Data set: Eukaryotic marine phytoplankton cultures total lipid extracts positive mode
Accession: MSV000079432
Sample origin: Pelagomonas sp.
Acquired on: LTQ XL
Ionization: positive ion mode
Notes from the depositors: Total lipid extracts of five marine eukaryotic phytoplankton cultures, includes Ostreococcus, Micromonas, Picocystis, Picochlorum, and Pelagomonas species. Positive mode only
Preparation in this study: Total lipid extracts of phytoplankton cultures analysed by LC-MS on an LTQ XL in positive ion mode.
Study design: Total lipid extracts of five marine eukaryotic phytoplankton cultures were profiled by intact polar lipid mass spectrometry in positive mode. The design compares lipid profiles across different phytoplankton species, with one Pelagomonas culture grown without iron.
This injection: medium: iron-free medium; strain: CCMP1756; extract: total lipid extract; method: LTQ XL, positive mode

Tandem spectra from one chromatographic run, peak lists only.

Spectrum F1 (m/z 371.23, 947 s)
Mass	133.062	177.073	195.114	221.064	239.143	265.133	283.143	309.194	327.201	353.189
relative abundance	9971	10000	486	1915	839	2542	4575	509	4292	1957

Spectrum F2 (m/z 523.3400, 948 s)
Mass	177.120	221.082	239.263	241.181	265.136	283.297	285.190	309.143	327.165	329.274	435.426	479.353
relative abundance	2288	1963	696	1024	1105	580	2360	1099	10000	4907	2223	1813

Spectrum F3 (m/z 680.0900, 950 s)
Mass	224.169	252.168	441.945	443.000	444.039	445.410	485.186	486.092	565.455	567.321	573.570	600.263	604.708	605.526	615.711	617.933	619.075	620.281	623.210	624.182	634.318	643.181	644.179	647.058	648.006	649.641	660.905	661.634	662.549	663.526	666.850	667.819	668.474	669.705	670.867	678.516
relative abundance	2361	2859	5107	7275	1320	1082	1708	1059	978	1855	1151	902	1082	2532	1087	1272	7935	2042	6177	1133	1599	1687	3411	1973	1017	1384	8374	10000	6733	1548	1171	2467	1120	953	1666	1155

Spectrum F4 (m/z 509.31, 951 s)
Mass	177.070	221.097	227.207	239.152	265.154	271.159	283.132	309.117	315.200	327.213	377.319	421.259	465.409
relative abundance	2417	1580	8442	719	975	2720	891	668	5059	10000	509	2048	1628

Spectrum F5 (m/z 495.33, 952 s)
Mass	177.084	212.968	221.044	239.123	257.178	265.169	283.160	301.092	309.118	327.156	407.356	451.356
relative abundance	2788	1182	2136	667	2644	556	797	5713	869	10000	1932	1533

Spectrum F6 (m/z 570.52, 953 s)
Mass	177.056	257.154	265.119	301.135	371.207	372.284	495.228	535.193	553.250	554.344
relative abundance	420	673	576	1277	9292	1126	454	1083	10000	1920

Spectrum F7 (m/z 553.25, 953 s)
Mass	161.170	175.115	177.066	213.151	218.955	221.048	223.193	257.127	265.128	281.197	301.129	309.218	327.259	345.133	351.194	367.130	371.302	385.342	388.779	407.404	451.340	477.123	495.426	531.382	534.494	535.263
relative abundance	635	1171	1012	443	509	1416	840	5396	2343	953	10000	1940	422	534	575	1046	9160	1389	1105	527	1547	2080	4976	533	782	4717

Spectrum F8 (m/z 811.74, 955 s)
Mass	517.167	537.426	559.824	576.057	615.982	617.906	618.951	635.972	669.471	670.575	793.999
relative abundance	411	637	720	2283	1242	10000	627	530	1433	600	500

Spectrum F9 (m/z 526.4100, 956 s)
Mass	227.243	327.184	509.329	510.293
relative abundance	1013	503	10000	1119

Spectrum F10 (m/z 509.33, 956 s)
Mass	177.072	221.100	227.134	271.265	309.197	315.174	327.163	421.411	465.334
relative abundance	1256	992	10000	1559	415	2803	6675	814	891

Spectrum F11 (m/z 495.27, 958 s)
Mass	177.056	213.010	221.149	239.173	257.215	265.123	283.084	301.163	309.085	327.144	407.432	451.347
relative abundance	2428	900	1451	496	2644	882	578	5010	864	10000	2108	2419

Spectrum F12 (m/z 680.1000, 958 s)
Mass	224.041	252.122	441.964	443.134	485.217	486.159	505.295	524.440	539.460	540.895	544.336	567.253	573.835	605.462	617.900	619.028	620.192	622.338	623.295	624.486	633.514	635.895	643.317	644.300	647.318	649.652	658.218	660.286	661.408	662.404	663.484	666.449	667.550	668.553	669.549	670.628
relative abundance	609	1415	3101	4348	846	560	1146	496	493	501	970	587	478	546	1090	4175	1339	804	3840	570	572	1603	498	1205	1031	594	651	1146	10000	2676	988	752	1067	768	1088	1844

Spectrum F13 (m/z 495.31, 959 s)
Mass	177.085	213.125	221.102	239.098	257.272	265.141	283.119	301.095	309.110	327.250	383.267	407.358	439.205	440.236	451.264	477.313
relative abundance	2573	671	2046	486	2378	912	799	5054	917	10000	789	1689	4573	1003	1591	474

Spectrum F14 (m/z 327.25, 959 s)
Mass	133.056	177.081	221.060	239.203	264.927	283.189
relative abundance	10000	4883	3120	2681	505	2140

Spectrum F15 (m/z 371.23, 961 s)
Mass	133.010	175.082	177.035	221.085	239.254	265.172	283.225	309.052	327.258	353.143
relative abundance	10000	407	7686	2876	505	3147	3801	489	3586	1232

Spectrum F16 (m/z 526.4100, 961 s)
Mass	227.169	327.226	509.283	510.289
relative abundance	1503	436	10000	1761

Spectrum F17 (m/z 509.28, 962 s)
Mass	177.016	221.074	227.159	271.124	315.192	327.266	421.373	465.374
relative abundance	818	777	10000	977	1638	4351	757	675

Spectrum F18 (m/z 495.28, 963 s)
Mass	177.030	212.942	221.105	239.164	257.152	265.149	283.182	301.178	309.173	327.246	407.383	451.252
relative abundance	2460	993	1888	650	2788	1245	699	5044	939	10000	1948	1708

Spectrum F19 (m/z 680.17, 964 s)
Mass	252.202	441.992	443.086	443.902	485.131	486.202	544.384	553.276	566.489	567.376	576.555	605.489	618.044	619.029	620.119	621.213	622.260	623.338	624.286	636.188	637.196	643.672	644.350	647.354	651.993	657.211	660.161	661.347	662.466	663.535	664.790	667.394	668.586	669.889	670.818	672.148
relative abundance	1151	3054	4893	518	994	686	523	521	638	797	693	752	1248	4121	1002	730	501	2327	559	599	527	678	515	905	609	715	909	10000	3596	1562	795	1279	979	1312	1014	586

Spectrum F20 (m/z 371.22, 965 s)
Mass	133.069	176.986	195.127	221.111	239.151	265.171	283.182	309.067	327.120	353.154
relative abundance	10000	7134	555	2205	401	2063	3560	530	2693	1653

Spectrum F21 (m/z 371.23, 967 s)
Mass	130.886	132.968	175.154	177.088	221.140	239.136	265.206	283.147	309.156	327.279	353.178
relative abundance	407	10000	420	8960	2791	941	2573	3726	795	4231	1483

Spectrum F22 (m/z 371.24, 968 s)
Mass	133.069	177.035	221.037	239.130	265.104	283.179	309.138	327.251	353.259
relative abundance	10000	7397	2084	696	1833	3308	912	3594	1124

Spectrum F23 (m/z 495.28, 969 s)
Mass	177.135	213.060	221.144	239.153	257.218	265.130	283.232	301.126	309.124	327.245	407.402	451.329
relative abundance	3188	1346	1824	603	2277	913	753	5278	974	10000	2474	1860

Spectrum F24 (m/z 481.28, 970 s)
Mass	133.038	177.112	198.892	221.138	239.178	243.131	265.089	283.148	287.024	309.205	327.275	393.301	437.243
relative abundance	1797	2861	2047	2358	733	3289	1071	997	5317	965	10000	2417	1592

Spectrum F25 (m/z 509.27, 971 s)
Mass	177.063	221.066	227.160	271.123	315.197	327.165	421.392	465.360
relative abundance	695	567	10000	683	1454	2888	602	461

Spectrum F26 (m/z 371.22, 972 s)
Mass	133.055	177.038	195.057	221.011	239.198	265.186	283.118	309.104	327.198	353.231
relative abundance	10000	7856	425	2469	475	2281	4248	559	3618	1242

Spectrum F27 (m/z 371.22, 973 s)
Mass	133.079	175.069	177.091	221.102	239.184	265.046	283.137	309.173	327.281	353.177
relative abundance	10000	602	7642	2126	739	2233	4456	1270	3589	1892

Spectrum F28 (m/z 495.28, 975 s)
Mass	177.061	213.125	221.033	239.192	257.191	265.208	283.090	301.064	309.136	327.274	407.374	451.340
relative abundance	2847	1655	2148	656	3279	850	619	6260	735	10000	2469	1628

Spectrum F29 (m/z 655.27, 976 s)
Mass	233.109	277.125	291.158	353.097	425.130	426.206	431.237	439.120	440.123	442.049	443.049	445.210	446.219	460.035	478.114	532.922	533.961	575.884	595.706	597.173	610.858	611.906	612.948	617.968	618.975	636.183	637.275
relative abundance	604	1362	903	645	5435	919	3323	3137	595	1907	466	10000	1884	524	457	3052	452	520	674	469	1464	1091	535	2284	697	1299	1248

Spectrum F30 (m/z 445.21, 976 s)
Mass	191.052	199.042	213.098	233.099	233.988	247.047	248.053	277.161	291.145	343.143	357.119	358.230	387.057
relative abundance	728	997	2391	10000	902	5635	1107	5938	2629	2089	2820	467	1261

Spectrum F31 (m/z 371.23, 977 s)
Mass	131.078	133.059	176.995	220.992	239.161	265.122	283.177	309.271	327.149	353.332
relative abundance	418	10000	8086	2786	904	2018	3879	616	3420	1614

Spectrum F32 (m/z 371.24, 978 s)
Mass	133.046	175.068	177.021	221.176	239.181	265.089	283.205	309.155	327.188	353.180
relative abundance	9946	578	10000	2944	687	2698	5127	638	4824	1713

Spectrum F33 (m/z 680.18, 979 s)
Mass	252.157	441.998	443.022	443.955	469.218	484.144	486.184	559.953	561.016	566.137	567.220	595.665	605.441	610.767	618.178	619.062	620.207	621.364	622.561	623.363	624.277	635.156	636.178	643.225	644.156	646.048	647.121	660.982	661.623	662.533	663.462	667.521	668.508	670.803	671.641	678.629
relative abundance	994	2854	6953	1298	823	850	754	787	817	731	1213	987	859	737	1632	6274	2512	1322	1100	2683	1451	1159	1293	853	1692	912	1534	6860	10000	4556	2666	2441	1902	1022	1624	1044

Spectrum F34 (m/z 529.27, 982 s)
Mass	165.061	177.079	191.047	209.044	221.116	235.085	247.184	273.174	279.200	291.221	297.039	315.259	317.329	335.118	359.272	403.246	441.242	485.308
relative abundance	734	1339	741	1168	558	434	1514	405	653	4431	411	1276	894	3440	674	10000	1026	822

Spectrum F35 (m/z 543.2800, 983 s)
Mass	165.052	177.035	191.052	209.095	221.120	235.139	261.266	279.117	287.264	305.256	315.209	331.310	349.203	359.253	403.190	455.193	499.426
relative abundance	639	894	575	1454	486	624	1660	691	403	5469	1212	837	3765	1016	10000	915	1151

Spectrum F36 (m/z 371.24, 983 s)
Mass	133.040	175.073	177.029	195.113	220.978	239.123	265.123	283.198	309.126	327.169	353.218
relative abundance	10000	447	8115	439	2188	559	2454	3325	854	3369	1238

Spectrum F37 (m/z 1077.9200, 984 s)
Mass	553.242	554.243	555.308	583.277	613.201	614.279	615.251	616.341	645.263	690.933	706.904	797.818	799.151	800.286	840.755	883.911	891.864	892.464	893.448	923.279	924.375
relative abundance	2085	739	796	412	1178	7246	3845	469	626	862	755	1777	1952	707	663	417	660	10000	5356	787	410

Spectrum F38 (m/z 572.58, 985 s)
Mass	228.907	327.191	328.244	371.215	372.219	387.114	554.332	555.199
relative abundance	1213	10000	785	2188	2695	4165	2000	645

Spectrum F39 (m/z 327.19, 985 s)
Mass	133.047	177.153	221.078	239.135	283.192	309.186
relative abundance	10000	3445	2871	2236	1663	732

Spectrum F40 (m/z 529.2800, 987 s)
Mass	164.991	177.079	191.036	209.091	211.093	221.149	235.111	247.217	279.186	291.229	315.135	317.316	335.116	359.265	403.247	441.303	485.240
relative abundance	521	1063	536	1281	467	585	493	1680	695	4595	1191	737	4385	768	10000	958	1039
